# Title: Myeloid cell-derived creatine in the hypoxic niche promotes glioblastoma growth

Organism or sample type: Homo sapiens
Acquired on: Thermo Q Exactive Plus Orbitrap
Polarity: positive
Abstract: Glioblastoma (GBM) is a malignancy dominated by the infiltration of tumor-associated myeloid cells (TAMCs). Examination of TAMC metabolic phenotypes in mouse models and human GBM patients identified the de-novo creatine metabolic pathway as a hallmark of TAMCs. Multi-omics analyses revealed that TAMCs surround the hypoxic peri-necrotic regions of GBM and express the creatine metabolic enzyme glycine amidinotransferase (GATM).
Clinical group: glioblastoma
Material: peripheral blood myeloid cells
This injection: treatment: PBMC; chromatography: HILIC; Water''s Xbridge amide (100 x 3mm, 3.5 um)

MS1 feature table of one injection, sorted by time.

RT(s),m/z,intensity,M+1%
13,421.668,1.3e4,-
13,227.070,8.7e3,-
17,106.052,3.5e4,-
18,131.129,1.3e4,-
18,214.180,1.3e4,-
18,135.101,9.9e3,-
20,81.047,4.3e4,-
20,189.052,9.5e3,-
20,315.274,9.1e3,-
22,96.057,1.8e4,-
22,262.978,1.6e4,-
22,215.158,1.1e4,-
22,135.092,1.0e4,-
24,153.066,1.9e4,-
24,186.112,1.4e4,-
26,81.988,2.7e5,-
28,121.059,1.3e4,-
28,65.026,1.3e4,-
28,200.164,1.2e4,-
28,156.877,9.8e3,-
28,356.684,9.8e3,-
32,433.241,1.8e4,-
32,394.648,1.6e4,-
32,138.066,1.5e4,-
32,61.048,1.2e4,-
32,82.052,1.1e4,-
32,406.056,7.9e3,-
34,289.777,1.4e4,-
36,96.057,1.9e4,-
36,196.961,1.6e4,-
36,81.037,1.5e4,-
38,77.071,3.3e4,-
40,195.113,1.4e4,-
40,372.658,9.6e3,-
42,108.068,3.7e5,-
42,117.113,3.0e5,-
42,337.142,1.8e4,-
42,126.091,1.0e4,-
43,84.057,1.3e5,-
43,140.071,1.4e4,-
43,81.053,1.4e4,-
45,98.975,1.3e4,-
45,165.113,9.3e3,-
45,139.123,9.0e3,-
47,389.257,9.0e3,-
47,314.341,8.1e3,-
49,96.057,1.5e4,-
49,298.186,1.3e4,-
49,176.875,9.8e3,-
51,465.260,1.7e4,-
51,189.052,1.1e4,-
53,394.649,1.4e4,-
53,334.693,1.1e4,-
53,75.100,1.1e4,-
55,211.984,1.5e4,-
55,162.076,9.4e3,-
55,138.103,8.9e3,-
56,81.988,2.8e5,-
56,83.087,1.9e4,-
56,130.050,1.1e4,-
56,541.262,1.1e4,-
56,133.076,9.4e3,-
56,200.111,8.6e3,-
58,174.112,1.6e4,-
58,105.110,1.5e4,-
58,215.845,1.0e4,-
58,168.113,8.4e3,-
61,154.880,1.9e4,-
61,83.034,1.7e4,-
61,486.357,1.1e4,-
61,214.836,1.0e4,-
63,239.977,1.6e4,-
64,99.055,5.3e4,-
64,142.123,1.6e4,-
64,82.053,1.4e4,-
64,176.092,1.3e4,-
64,319.981,1.2e4,-
64,139.945,7.4e3,-
66,182.025,1.8e4,-
66,161.082,1.4e4,-
66,180.987,1.1e4,-
68,218.033,1.5e4,-
70,117.113,3.0e5,-
70,156.102,1.5e4,-
72,146.027,1.7e4,-
72,130.050,1.6e4,-
72,152.071,1.4e4,-
72,219.947,1.2e4,-
72,180.978,1.1e4,-
72,186.149,9.3e3,-
74,186.828,4.6e4,-
74,195.113,1.8e4,-
74,179.064,1.6e4,-
74,398.241,1.2e4,-
74,102.128,9.4e3,-
76,86.060,6.1e4,-
76,106.052,3.5e4,-
76,230.248,1.7e4,-
76,196.961,1.4e4,-
76,81.064,1.3e4,-
